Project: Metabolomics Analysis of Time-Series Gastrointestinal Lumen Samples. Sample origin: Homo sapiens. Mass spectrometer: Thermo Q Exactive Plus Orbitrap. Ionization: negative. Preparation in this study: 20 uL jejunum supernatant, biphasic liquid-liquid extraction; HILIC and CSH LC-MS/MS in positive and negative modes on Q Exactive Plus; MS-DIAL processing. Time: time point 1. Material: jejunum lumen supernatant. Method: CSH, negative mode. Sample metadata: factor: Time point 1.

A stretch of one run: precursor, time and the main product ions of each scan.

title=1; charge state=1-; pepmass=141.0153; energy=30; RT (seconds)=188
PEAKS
98.954  100
90.501  85
END

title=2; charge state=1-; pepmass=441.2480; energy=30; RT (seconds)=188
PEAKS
381.227  100
358.888  11
311.151  15
303.896  2
294.899  3
276.941  5
224.025  2
223.164  2
203.227  4
194.939  4
157.176  3
END

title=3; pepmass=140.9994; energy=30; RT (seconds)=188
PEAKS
123.624  100
END

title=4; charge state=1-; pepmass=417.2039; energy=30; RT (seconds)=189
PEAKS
377.455  42
316.866  63
252.897  100
131.929  41
END

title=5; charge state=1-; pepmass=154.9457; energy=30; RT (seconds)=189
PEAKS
154.946  100
72.991  1
END

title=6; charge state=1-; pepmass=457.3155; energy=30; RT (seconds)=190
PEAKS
392.850  100
251.051  54
208.229  49
204.043  71
95.075  47
END

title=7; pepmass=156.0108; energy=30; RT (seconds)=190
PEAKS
156.011  100
92.049  41
79.979  3
78.972  3
END

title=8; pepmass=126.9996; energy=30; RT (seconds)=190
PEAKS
108.014  100
77.873  95
END

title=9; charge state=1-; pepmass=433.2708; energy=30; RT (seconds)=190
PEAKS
306.752  16
304.223  22
197.916  100
197.897  19
END

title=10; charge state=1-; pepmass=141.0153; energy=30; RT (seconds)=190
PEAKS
98.633  100
71.561  92
END

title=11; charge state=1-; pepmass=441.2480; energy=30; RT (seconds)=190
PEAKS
381.227  100
358.890  63
311.151  14
294.899  15
276.942  15
276.886  14
197.232  55
194.939  17
END

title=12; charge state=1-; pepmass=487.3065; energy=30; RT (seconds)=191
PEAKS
458.905  15
304.232  15
258.209  16
204.238  17
197.161  100
186.929  14
83.879  13
END

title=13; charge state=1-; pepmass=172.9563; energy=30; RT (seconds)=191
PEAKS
172.956  20
154.946  100
END

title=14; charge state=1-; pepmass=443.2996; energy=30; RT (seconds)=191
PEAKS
287.830  100
260.193  91
173.979  89
157.916  86
END

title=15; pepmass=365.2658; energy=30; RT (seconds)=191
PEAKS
365.266  21
283.263  100
END

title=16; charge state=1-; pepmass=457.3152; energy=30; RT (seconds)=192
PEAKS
283.263  8
172.957  100
154.946  76
138.153  5
122.952  7
72.989  5
END

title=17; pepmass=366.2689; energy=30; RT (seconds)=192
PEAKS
366.269  22
304.213  3
284.266  100
283.263  12
END

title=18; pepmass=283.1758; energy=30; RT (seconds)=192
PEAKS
70.814  100
END

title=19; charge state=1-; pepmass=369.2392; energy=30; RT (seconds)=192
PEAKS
310.737  73
201.387  100
144.478  88
123.809  72
123.497  65
END

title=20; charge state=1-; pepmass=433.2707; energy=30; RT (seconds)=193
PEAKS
376.398  10
365.266  18
362.832  11
351.250  53
346.095  12
331.977  10
283.264  100
262.297  11
226.876  11
127.000  22
END

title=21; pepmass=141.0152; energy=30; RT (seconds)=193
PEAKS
139.180  99
80.600  100
END

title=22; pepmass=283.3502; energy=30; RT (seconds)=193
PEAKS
70.814  100
END

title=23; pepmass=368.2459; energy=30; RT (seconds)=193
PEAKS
300.405  66
298.669  63
286.491  63
286.269  77
284.266  74
221.216  100
170.315  57
END

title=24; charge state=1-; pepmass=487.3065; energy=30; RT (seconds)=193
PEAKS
473.285  12
365.260  16
304.226  14
283.263  61
196.826  100
185.231  13
85.073  14
END

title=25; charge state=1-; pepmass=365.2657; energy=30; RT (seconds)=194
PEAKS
365.265  22
283.263  100
END

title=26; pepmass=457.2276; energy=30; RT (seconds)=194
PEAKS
392.850  17
283.265  8
172.956  100
154.946  52
END

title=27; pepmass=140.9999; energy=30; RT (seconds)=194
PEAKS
122.424  96
121.517  92
116.340  92
89.838  100
END

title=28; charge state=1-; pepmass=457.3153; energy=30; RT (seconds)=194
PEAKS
392.847  14
365.164  5
283.264  18
198.182  25
193.164  4
172.956  100
154.946  55
89.872  4
END

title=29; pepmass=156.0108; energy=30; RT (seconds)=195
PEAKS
156.011  100
92.049  50
79.979  2
78.972  3
END

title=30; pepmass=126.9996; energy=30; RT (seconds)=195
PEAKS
104.404  87
100.221  100
95.088  91
71.807  81
END

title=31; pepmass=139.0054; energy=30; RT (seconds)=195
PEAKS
139.005  26
96.958  100
76.287  4
75.344  4
END

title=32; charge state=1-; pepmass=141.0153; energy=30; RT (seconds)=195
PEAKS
139.410  100
110.313  88
106.216  92
END

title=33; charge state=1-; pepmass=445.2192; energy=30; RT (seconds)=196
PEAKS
331.265  100
313.253  52
304.207  88
274.865  49
252.923  46
152.870  52
END

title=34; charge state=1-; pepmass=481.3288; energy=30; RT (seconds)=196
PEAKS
391.235  100
280.460  59
121.733  55
111.381  58
72.669  54
END

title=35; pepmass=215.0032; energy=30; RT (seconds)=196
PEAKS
199.023  8
196.993  11
172.956  15
154.946  100
149.115  34
147.099  11
143.998  4
142.995  3
138.038  3
93.052  7
92.049  3
END

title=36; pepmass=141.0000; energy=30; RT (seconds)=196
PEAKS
94.249  100
92.148  94
79.398  89
END

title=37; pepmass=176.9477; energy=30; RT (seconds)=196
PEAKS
176.947  19
158.937  10
156.941  100
94.979  12
END

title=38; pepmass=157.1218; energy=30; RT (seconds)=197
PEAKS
157.122  100
113.925  59
98.970  4
98.938  12
96.975  4
93.052  4
91.057  3
END

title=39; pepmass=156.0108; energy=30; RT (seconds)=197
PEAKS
156.011  100
92.049  42
79.979  1
78.972  3
END

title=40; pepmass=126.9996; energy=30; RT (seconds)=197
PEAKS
109.666  94
105.485  100
100.891  88
97.329  91
91.365  95
71.220  95
70.318  83
END

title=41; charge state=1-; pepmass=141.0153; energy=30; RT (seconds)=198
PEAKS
100.051  100
99.405  95
99.333  92
END

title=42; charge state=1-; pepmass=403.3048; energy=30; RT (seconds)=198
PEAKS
403.307  100
313.253  13
304.207  18
251.743  12
205.955  12
170.890  11
END

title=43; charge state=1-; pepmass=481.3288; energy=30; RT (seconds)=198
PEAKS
423.936  64
391.227  100
342.087  56
307.358  73
203.230  53
76.917  50
END

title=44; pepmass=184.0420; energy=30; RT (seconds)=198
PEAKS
184.042  100
166.031  5
142.864  2
76.968  5
END

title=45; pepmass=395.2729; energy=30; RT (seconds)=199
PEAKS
203.229  100
78.785  61
END

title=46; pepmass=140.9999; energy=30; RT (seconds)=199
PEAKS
127.367  96
100.719  100
END

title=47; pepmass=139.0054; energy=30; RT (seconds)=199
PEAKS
139.005  28
105.890  4
96.959  100
END

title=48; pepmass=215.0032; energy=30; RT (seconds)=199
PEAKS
196.994  12
172.957  17
158.007  3
154.946  100
149.115  30
147.099  15
143.999  7
142.995  3
138.037  2
93.052  7
END

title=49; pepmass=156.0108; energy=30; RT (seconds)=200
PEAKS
156.011  100
92.049  43
79.979  3
78.972  2
END

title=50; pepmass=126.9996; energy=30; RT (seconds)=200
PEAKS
119.219  100
112.411  90
104.294  95
103.976  90
89.245  87
75.950  85
71.326  87
END

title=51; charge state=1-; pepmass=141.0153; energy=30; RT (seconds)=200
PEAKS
112.926  99
80.118  100
77.504  99
77.183  99
END

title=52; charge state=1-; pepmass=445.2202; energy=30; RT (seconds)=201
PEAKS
428.968  54
333.735  75
331.267  100
304.220  73
END

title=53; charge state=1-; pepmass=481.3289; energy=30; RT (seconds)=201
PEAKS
391.233  100
257.657  61
136.563  55
107.182  48
97.649  65
79.468  59
72.572  55
END

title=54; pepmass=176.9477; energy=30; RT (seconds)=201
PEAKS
176.948  16
158.936  9
156.941  100
94.979  8
END

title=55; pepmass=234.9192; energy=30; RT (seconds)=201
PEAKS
234.920  100
229.142  2
216.909  51
214.913  22
174.951  2
165.928  2
140.945  2
END

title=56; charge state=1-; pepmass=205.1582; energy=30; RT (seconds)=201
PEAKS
205.158  100
203.214  2
END

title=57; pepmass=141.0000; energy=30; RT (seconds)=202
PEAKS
138.064  89
134.857  93
132.894  100
112.149  65
108.911  75
102.879  87
101.121  82
93.105  95
87.118  67
79.899  81
77.012  70
74.908  85
END

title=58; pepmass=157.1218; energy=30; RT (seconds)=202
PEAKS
157.122  100
140.058  3
114.932  3
113.925  62
113.096  3
98.937  27
93.052  16
75.038  3
75.007  6
END

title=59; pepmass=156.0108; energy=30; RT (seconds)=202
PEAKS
156.011  100
97.946  1
92.049  43
79.980  3
78.972  2
END

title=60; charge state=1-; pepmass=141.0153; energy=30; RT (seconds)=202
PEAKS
115.177  98
115.037  95
114.114  91
97.614  100
END

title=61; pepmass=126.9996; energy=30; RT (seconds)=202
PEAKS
89.700  89
82.562  92
81.396  100
END

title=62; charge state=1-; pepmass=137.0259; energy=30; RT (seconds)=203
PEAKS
137.024  11
94.979  100
76.968  14
76.062  10
END

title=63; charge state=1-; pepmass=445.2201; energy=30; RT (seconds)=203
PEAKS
419.930  30
331.266  100
313.254  29
303.909  27
283.223  22
268.771  26
END

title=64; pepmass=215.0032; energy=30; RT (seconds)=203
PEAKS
196.993  11
172.956  18
154.946  100
149.115  28
147.099  14
143.999  7
142.995  2
138.037  3
93.052  6
92.049  3
END

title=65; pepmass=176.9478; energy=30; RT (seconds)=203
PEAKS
176.948  15
174.954  2
158.938  8
156.941  100
94.979  11
END

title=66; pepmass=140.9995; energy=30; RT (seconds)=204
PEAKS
118.433  86
97.796  88
95.352  93
91.590  100
89.248  88
END

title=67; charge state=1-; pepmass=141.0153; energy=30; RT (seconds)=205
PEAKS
141.019  100
75.217  59
75.017  82
74.706  65
END

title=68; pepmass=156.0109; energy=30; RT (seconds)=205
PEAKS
156.011  100
92.049  46
79.980  2
78.972  3
END

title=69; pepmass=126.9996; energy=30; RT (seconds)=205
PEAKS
126.904  100
END

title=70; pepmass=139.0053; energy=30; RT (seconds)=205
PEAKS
139.005  35
103.882  5
96.958  100
END

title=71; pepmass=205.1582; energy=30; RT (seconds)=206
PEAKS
205.158  100
203.208  2
76.803  1
72.142  2
END

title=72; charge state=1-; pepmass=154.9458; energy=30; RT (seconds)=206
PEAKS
154.946  100
72.991  3
END

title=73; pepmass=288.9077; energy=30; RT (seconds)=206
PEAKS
286.834  3
244.908  4
234.919  66
232.924  100
214.912  4
203.950  3
75.908  3
END

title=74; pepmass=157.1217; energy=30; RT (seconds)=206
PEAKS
157.122  100
137.096  3
113.925  64
98.938  23
96.975  5
93.052  12
92.049  4
75.007  6
END
